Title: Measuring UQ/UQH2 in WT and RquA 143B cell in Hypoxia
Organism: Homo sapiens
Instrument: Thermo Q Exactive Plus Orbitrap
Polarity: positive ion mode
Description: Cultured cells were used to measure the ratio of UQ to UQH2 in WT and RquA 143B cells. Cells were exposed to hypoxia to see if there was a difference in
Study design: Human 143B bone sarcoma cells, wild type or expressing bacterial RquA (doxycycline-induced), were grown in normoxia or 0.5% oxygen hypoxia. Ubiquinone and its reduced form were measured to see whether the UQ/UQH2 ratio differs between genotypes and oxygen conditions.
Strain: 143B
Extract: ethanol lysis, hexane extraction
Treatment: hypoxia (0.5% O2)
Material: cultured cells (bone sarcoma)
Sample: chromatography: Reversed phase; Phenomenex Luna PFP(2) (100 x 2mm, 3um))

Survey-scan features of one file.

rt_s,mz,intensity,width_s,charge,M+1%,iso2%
46,790.527,3.8e5,3,1,54,-
46,904.558,2.7e5,1,-,-,-
46,876.565,2.5e5,4,-,-,-
46,892.526,1.8e5,4,-,-,-
47,835.684,2.4e5,1,-,-,-
47,854.814,2.1e5,1,-,-,-
47,922.802,1.9e5,1,-,-,-
47,650.851,5.2e5,1,1,13,11
47,718.838,3.6e5,1,1,17,-
47,786.817,2.6e5,1,-,-,-
47,852.558,2.7e5,5,-,-,-
47,824.527,4.7e5,4,1,50,-
47,866.519,2.2e5,2,1,54,-
48,772.517,5.6e5,2,1,43,-
48,798.532,2.2e6,2,1,48,-
48,784.569,2.0e6,3,1,41,-
48,826.563,5.5e5,2,1,46,18
48,800.549,4.4e5,2,1,34,-
48,848.541,2.7e5,2,1,47,-
48,758.571,5.8e5,25,1,46,-
48,830.505,2.2e5,2,1,47,-
48,882.671,1.9e5,2,1,61,-
49,896.654,2.6e5,2,1,53,21
49,760.469,1.9e5,1,-,-,-
50,884.593,4.0e5,2,1,52,-
50,705.584,2.0e5,28,-,-,-
50,799.657,1.9e5,1,-,-,-
50,918.598,2.7e5,2,1,46,-
51,792.553,2.2e6,18,1,52,-
51,692.558,1.0e6,37,-,-,-
51,840.557,7.8e5,2,1,46,12
51,750.531,5.9e5,18,-,-,-
51,798.633,4.1e5,2,-,-,-
51,790.647,3.6e5,4,1,12,-
51,724.526,2.7e5,20,-,-,-
51,738.543,2.5e5,20,1,49,-
51,731.596,1.9e5,14,-,-,-
51,874.572,4.0e5,2,1,50,-
51,703.576,2.7e5,8,-,-,-
51,678.509,3.5e5,23,-,-,-
